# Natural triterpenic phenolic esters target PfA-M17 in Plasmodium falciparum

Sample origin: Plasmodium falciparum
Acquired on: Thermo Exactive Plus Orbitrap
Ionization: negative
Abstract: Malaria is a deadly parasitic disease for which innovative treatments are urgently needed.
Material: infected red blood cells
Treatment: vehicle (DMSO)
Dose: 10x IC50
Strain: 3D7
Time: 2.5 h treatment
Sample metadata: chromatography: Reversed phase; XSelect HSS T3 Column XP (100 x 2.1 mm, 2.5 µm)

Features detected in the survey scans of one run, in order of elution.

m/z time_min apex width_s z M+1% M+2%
175.039 11.92 6.6e5 5 - - -
363.035 11.96 1.4e6 6 1 11 -
161.046 11.96 5.2e5 9 - - -
147.030 11.97 5.8e5 11 - - -
262.130 11.99 1.2e6 42 - - -
209.059 12.01 2.6e6 12 - - -
230.176 12.02 1.7e6 35 - - -
170.052 12.02 1.0e6 13 1 13 -
290.161 12.02 1.0e6 34 1 15 -
304.079 12.02 9.0e5 8 1 11 -
251.051 12.03 8.5e5 11 - - -
359.158 12.03 8.4e5 6 1 16 -
261.073 12.04 4.0e6 7 1 10 2
243.062 12.04 8.1e5 6 1 9 -
361.100 12.04 7.8e5 6 1 13 -
235.119 12.08 1.2e6 73 - - -
373.307 12.08 1.0e6 15 1 24 -
273.066 12.08 6.8e5 13 - - -
174.113 12.08 5.6e5 44 1 10 -
274.203 12.08 5.3e5 142 1 15 10
185.043 12.08 4.9e5 12 - - -
232.119 12.09 2.2e6 47 - - -
389.168 12.09 1.4e6 7 1 15 -
358.126 12.09 9.2e5 12 1 17 -
279.083 12.09 8.2e5 11 - - -
296.184 12.09 5.6e5 10 - - -
141.017 12.10 4.8e6 10 - - -
200.166 12.10 2.1e6 45 - - -
158.119 12.10 1.7e6 32 1 8 -
216.160 12.10 1.7e6 21 1 13 -
263.150 12.10 1.7e6 35 1 13 -
228.197 12.10 9.2e5 16 1 15 7
149.063 12.10 8.9e5 35 1 6 14
247.119 12.10 5.8e5 40 - - -
375.116 12.10 5.6e5 5 - - -
260.150 12.11 2.0e6 35 - - -
172.098 12.11 1.4e6 47 - - -
472.169 12.12 7.6e5 9 1 20 -
229.047 12.13 1.4e6 6 1 9 -
269.039 12.13 6.4e5 5 1 9 -
121.030 12.14 1.7e6 5 1 9 -
215.017 12.19 1.5e6 9 1 7 -
275.022 12.20 2.3e6 6 1 9 -
474.236 12.20 1.8e6 6 1 25 -
289.018 12.20 1.3e6 6 1 9 -
267.036 12.20 9.2e5 5 1 11 -
133.057 12.20 9.1e5 5 1 5 -
133.002 12.20 5.7e5 3 - - -
274.025 12.20 5.5e5 6 1 14 38
662.290 12.21 5.7e5 5 1 30 -
243.049 12.22 1.3e6 9 - - -
246.171 12.25 3.9e6 6 - - -
332.147 12.25 3.8e6 6 1 15 -
191.093 12.25 3.8e6 3 - - -
197.079 12.25 2.6e6 6 - - -
133.012 12.28 1.3e6 2 - - -
152.072 12.28 7.6e5 6 1 11 -
129.019 12.29 2.5e6 6 1 4 -
356.104 12.29 1.3e6 6 1 14 -
262.166 12.33 7.4e5 45 - - -
145.051 12.33 5.5e5 9 - - -
216.160 12.34 1.5e6 15 1 11 -
230.176 12.34 1.3e6 46 1 13 -
245.139 12.34 9.7e5 40 - - -
245.034 12.34 9.3e5 36 - - -
251.051 12.34 8.7e5 24 - - -
209.059 12.34 7.8e5 44 - - -
279.083 12.34 7.3e5 20 - - -
240.161 12.34 5.6e5 16 1 15 -
273.066 12.34 5.6e5 22 - - -
234.135 12.34 5.5e5 66 - - -
141.092 12.38 1.5e6 54 - - -
444.210 12.38 9.1e5 6 1 18 -
289.213 12.39 1.1e6 35 1 14 -
474.184 12.41 5.1e5 6 1 24 -
317.245 12.41 4.9e5 22 - - -
138.056 12.43 4.0e6 2 - - -
158.119 12.43 1.9e6 35 1 9 -
217.108 12.43 1.6e6 48 - - -
245.114 12.43 1.4e6 6 1 11 -
172.098 12.43 1.3e6 47 - - -
141.056 12.43 1.3e6 15 - - -
261.055 12.43 1.1e6 5 1 11 -
229.192 12.43 8.2e5 27 - - -
130.944 12.43 7.0e5 44 - - -
185.043 12.43 5.4e5 32 - - -
114.092 12.43 5.3e5 27 - - -
390.286 12.44 6.5e5 33 1 23 -
228.160 12.44 5.6e5 47 - - -
300.218 12.44 5.3e5 18 - - -
236.023 12.46 7.5e5 5 - - -
210.150 12.46 5.6e5 51 - - -
182.046 12.47 3.8e6 5 1 9 -
123.033 12.47 9.6e5 5 1 10 -
139.059 12.48 7.8e5 5 - - -
264.049 12.48 7.1e5 5 1 9 -
302.099 12.49 2.3e6 5 1 11 -
443.125 12.49 5.1e5 6 1 18 -
373.307 12.56 1.3e6 26 1 21 -
296.184 12.56 9.4e5 21 1 17 -
